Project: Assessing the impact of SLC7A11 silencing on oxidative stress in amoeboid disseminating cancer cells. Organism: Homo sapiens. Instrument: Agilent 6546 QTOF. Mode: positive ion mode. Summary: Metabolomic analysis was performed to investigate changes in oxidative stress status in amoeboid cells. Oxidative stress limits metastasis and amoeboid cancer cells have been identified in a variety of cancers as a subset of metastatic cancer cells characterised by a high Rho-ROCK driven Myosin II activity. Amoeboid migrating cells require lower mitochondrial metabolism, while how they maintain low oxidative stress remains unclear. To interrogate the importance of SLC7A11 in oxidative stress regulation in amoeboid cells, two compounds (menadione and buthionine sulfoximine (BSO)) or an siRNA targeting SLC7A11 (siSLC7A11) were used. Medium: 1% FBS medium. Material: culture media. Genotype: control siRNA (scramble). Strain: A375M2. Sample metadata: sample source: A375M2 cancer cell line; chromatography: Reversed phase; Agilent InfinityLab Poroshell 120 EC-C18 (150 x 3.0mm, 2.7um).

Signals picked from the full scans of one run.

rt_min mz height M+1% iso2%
7.63 184.095 1.6e4 - -
7.63 211.106 1.6e4 22 -
7.63 326.076 1.3e4 19 -
7.63 144.064 1.1e4 - -
7.63 520.025 9.9e3 - -
7.63 344.071 9.6e3 - -
7.63 360.124 9.5e3 - -
7.63 182.011 7.0e3 - -
7.63 287.067 6.5e3 - -
7.63 217.069 5.7e3 - -
7.63 265.077 5.7e3 - -
7.63 200.928 5.6e3 - -
7.64 136.061 1.3e4 - -
7.64 210.094 1.3e4 - -
7.64 127.049 1.0e4 - -
7.64 250.092 7.4e3 - -
7.64 225.121 5.5e3 - -
7.66 116.940 2.7e4 - -
7.66 109.942 8.4e3 - -
7.66 112.050 7.6e3 - -
7.66 308.082 6.8e3 - -
7.66 396.884 6.8e3 - -
7.66 263.144 6.2e3 - -
7.66 154.060 6.1e3 - -
7.68 236.898 3.6e4 - -
7.68 257.039 3.1e4 15 13
7.68 102.925 3.1e4 - -
7.68 218.888 1.1e4 - -
7.68 738.201 8.0e3 - -
7.68 604.787 7.6e3 - -
7.68 258.880 7.0e3 - -
7.68 410.815 6.3e3 - -
7.68 218.909 5.9e3 - -
7.69 183.111 3.2e4 16 -
7.69 367.148 1.9e4 23 -
7.69 374.902 1.4e4 - -
7.69 380.092 1.3e4 26 -
7.69 296.127 1.0e4 - -
7.69 134.026 7.4e3 - -
7.69 469.005 7.0e3 - -
7.69 292.138 5.4e3 - -
7.71 198.939 2.0e4 16 -
7.71 180.929 1.9e4 19 21
7.71 229.153 1.5e4 - -
7.71 298.868 1.2e4 - -
7.71 199.056 9.5e3 - -
7.71 295.137 9.4e3 23 -
7.71 372.869 8.0e3 - -
7.71 118.946 7.0e3 - -
7.71 138.090 6.7e3 - -
7.71 450.807 6.5e3 - -
7.73 200.090 3.4e4 13 -
7.73 273.142 1.9e4 15 -
7.73 289.077 1.6e4 17 -
7.73 140.949 1.1e4 - -
7.73 324.153 1.0e4 - -
7.73 239.965 1.0e4 - -
7.73 249.133 6.9e3 - -
7.73 210.111 6.9e3 - -
7.73 223.067 6.7e3 - -
7.73 287.148 5.9e3 - -
7.73 414.840 5.8e3 - -
7.74 227.137 1.8e4 - -
7.74 255.132 1.8e4 18 -
7.74 279.098 1.5e4 - -
7.74 351.200 1.1e4 - -
7.74 611.115 1.0e4 35 -
7.74 150.056 9.9e3 - -
7.74 272.121 8.6e3 - -
7.74 441.168 7.0e3 - -
7.74 311.072 5.9e3 - -
7.74 233.890 5.7e3 - -
7.76 155.080 1.6e4 - -
7.76 196.916 1.2e4 - -
7.76 218.054 1.0e4 - -
7.76 126.935 9.0e3 - -
7.76 410.816 6.1e3 - -
7.78 428.826 2.7e4 - -
7.78 433.166 2.4e4 18 53
7.78 411.184 1.9e4 31 -
7.78 328.136 1.6e4 - -
7.78 315.142 7.8e3 - -
7.78 290.158 6.8e3 - -
7.78 136.930 6.2e3 - -
7.79 423.097 2.4e4 - -
7.79 384.112 2.3e4 21 -
7.79 168.089 1.2e4 - -
7.79 218.938 1.0e4 - -
7.79 198.072 1.0e4 - -
7.79 302.194 1.0e4 - -
7.79 313.136 8.9e3 - -
7.79 766.048 7.0e3 - -
7.79 477.108 6.8e3 - -
7.79 339.052 5.8e3 - -
7.79 252.070 5.8e3 - -
7.81 495.117 1.3e4 - -
7.81 503.208 1.0e4 - -
7.81 199.053 8.8e3 - -
7.81 159.027 8.3e3 - -
7.81 262.163 7.7e3 - -
7.81 153.101 7.4e3 - -
7.81 252.863 6.4e3 - -
7.81 325.067 5.8e3 - -
7.81 266.110 5.7e3 - -
7.83 213.122 3.6e4 12 -
7.83 142.085 2.7e4 - -
7.83 167.080 2.0e4 - -
7.83 169.132 1.8e4 - -
7.83 196.124 1.7e4 - -
7.83 275.108 9.8e3 - -
7.83 279.064 8.4e3 - -
7.83 477.007 8.3e3 - -
7.83 334.110 8.2e3 - -
7.84 455.026 1.7e4 17 -
7.84 279.073 5.6e3 - -
7.86 285.080 3.3e4 14 -
7.86 180.087 1.4e4 - -
7.86 350.118 1.2e4 - -
7.86 402.074 1.1e4 - -
7.86 234.059 1.1e4 - -
7.86 366.007 7.2e3 - -
7.86 428.166 6.7e3 - -
7.88 401.976 2.8e4 - -
7.88 251.076 2.3e4 15 -
7.88 101.038 2.2e4 - -
7.88 104.048 2.0e4 - -
7.88 429.974 1.4e4 22 -
7.88 423.957 1.1e4 - -
7.88 102.052 1.1e4 - -
7.88 621.901 9.7e3 - -
7.88 344.071 9.5e3 - -
7.88 572.137 8.6e3 35 -
7.88 250.036 8.2e3 - -
7.88 190.016 8.2e3 - -
7.88 758.980 5.9e3 - -
7.88 336.151 5.7e3 - -
7.89 353.141 3.4e4 25 -
7.89 518.210 2.7e4 45 28
7.89 326.076 2.6e4 - -
7.89 242.915 2.5e4 - -
7.89 397.108 2.3e4 22 -
7.89 567.053 2.3e4 - -
7.89 117.056 2.1e4 - -
7.89 545.072 1.9e4 26 -
7.89 148.074 1.8e4 - -
7.89 444.141 1.7e4 29 -
7.89 391.091 1.5e4 31 -
7.89 577.938 1.5e4 - -
7.89 556.167 1.3e4 36 -
7.89 146.059 1.3e4 - -
7.89 589.034 1.3e4 27 -
7.89 304.094 1.2e4 - -
7.89 609.218 1.2e4 50 -
7.89 611.016 1.2e4 - -
7.89 584.167 1.1e4 - -
7.89 462.841 1.1e4 - -
7.89 456.824 1.1e4 - -
7.89 643.883 1.0e4 - -
7.89 118.071 1.0e4 - -
7.89 440.858 9.7e3 - -
7.89 231.072 9.6e3 - -
7.89 578.151 9.4e3 - -
7.89 540.192 9.4e3 42 -
7.89 617.032 9.1e3 - -
7.89 429.231 7.9e3 - -
7.89 167.097 7.9e3 - -
7.89 472.140 7.5e3 - -
7.89 798.075 7.2e3 - -
7.89 830.938 7.1e3 - -
7.89 562.173 6.9e3 - -
7.89 264.897 6.6e3 - -
7.89 551.076 6.0e3 - -
7.89 654.767 5.4e3 - -
7.91 204.032 3.9e4 13 12
7.91 331.163 2.5e4 23 -
7.91 320.078 1.4e4 21 -
7.91 136.075 1.3e4 - -
7.91 106.064 1.1e4 - -
7.91 227.101 1.1e4 - -
7.91 583.018 9.8e3 - -
7.91 599.920 9.6e3 - -
7.91 572.132 9.3e3 33 -
7.91 354.135 8.7e3 - -
7.91 249.083 8.2e3 - -
7.91 676.750 7.5e3 - -
7.91 319.133 7.2e3 - -
7.91 385.241 6.4e3 - -
7.91 108.058 5.4e3 - -
7.93 364.017 1.8e4 28 25
7.93 417.942 1.2e4 - -
7.93 342.048 1.0e4 - -
7.93 385.999 1.0e4 - -
7.93 383.189 1.0e4 - -
7.93 485.355 9.6e3 - -
7.93 596.102 8.6e3 - -
7.93 590.086 8.4e3 - -
7.93 632.785 6.5e3 - -
7.93 129.044 5.6e3 - -
7.94 555.957 9.8e3 - -
7.94 732.124 6.8e3 - -
